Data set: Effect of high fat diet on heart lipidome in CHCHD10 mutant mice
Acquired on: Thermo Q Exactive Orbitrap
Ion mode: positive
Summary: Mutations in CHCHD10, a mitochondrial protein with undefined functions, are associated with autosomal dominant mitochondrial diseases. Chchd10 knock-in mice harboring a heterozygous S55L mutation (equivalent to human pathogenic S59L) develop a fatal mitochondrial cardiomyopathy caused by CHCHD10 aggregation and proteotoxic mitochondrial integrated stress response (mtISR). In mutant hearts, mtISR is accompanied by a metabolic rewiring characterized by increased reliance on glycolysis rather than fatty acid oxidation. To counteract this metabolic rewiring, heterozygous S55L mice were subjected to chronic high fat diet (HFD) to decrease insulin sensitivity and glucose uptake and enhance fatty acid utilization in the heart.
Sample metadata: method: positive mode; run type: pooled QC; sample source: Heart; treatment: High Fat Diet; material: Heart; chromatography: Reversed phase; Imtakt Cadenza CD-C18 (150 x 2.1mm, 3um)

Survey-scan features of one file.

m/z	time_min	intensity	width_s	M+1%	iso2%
747.608	20.75	1.3e6	12	-	-
625.517	20.75	7.9e5	6	-	-
872.636	20.75	7.4e5	13	-	-
752.593	20.75	6.7e5	10	-	-
642.545	20.78	4.0e6	9	44	-
802.677	20.78	2.0e6	9	42	-
787.549	20.78	1.1e6	12	-	-
770.646	20.78	1.0e6	9	66	-
877.687	20.78	8.0e5	9	-	-
346.333	20.80	8.2e6	10	23	-
604.577	20.80	4.7e6	8	-	-
588.557	20.80	3.4e6	7	42	-
385.273	20.80	2.3e6	10	35	-
668.561	20.80	1.6e6	10	55	-
1165.764	20.80	8.5e5	17	-	-
345.327	20.80	7.5e5	9	-	-
299.258	20.82	6.0e6	10	18	-
839.697	20.82	3.8e6	9	60	-
552.608	20.82	3.7e6	10	51	-
626.512	20.82	2.3e6	15	38	-
569.540	20.82	1.4e6	10	-	-
648.553	20.82	7.8e5	5	-	-
868.677	20.84	6.0e6	13	50	17
846.620	20.84	2.1e6	15	54	-
783.572	20.84	2.0e6	9	-	-
808.581	20.84	1.8e6	12	-	-
707.574	20.84	5.2e5	7	-	-
732.585	20.86	4.7e6	20	48	16
784.614	20.86	1.7e6	12	-	-
810.150	20.86	9.9e5	9	-	-
918.758	20.86	7.9e5	8	-	-
818.607	20.86	5.6e5	9	-	-
1166.767	20.86	4.1e5	17	-	-
732.625	20.88	1.8e6	20	-	-
1182.793	20.88	7.8e5	17	-	-
996.733	20.88	4.8e5	13	-	-
894.627	20.91	8.6e5	11	51	104
750.624	20.91	4.4e5	14	-	-
734.632	20.91	4.2e5	12	-	-
844.671	20.93	2.6e6	25	28	11
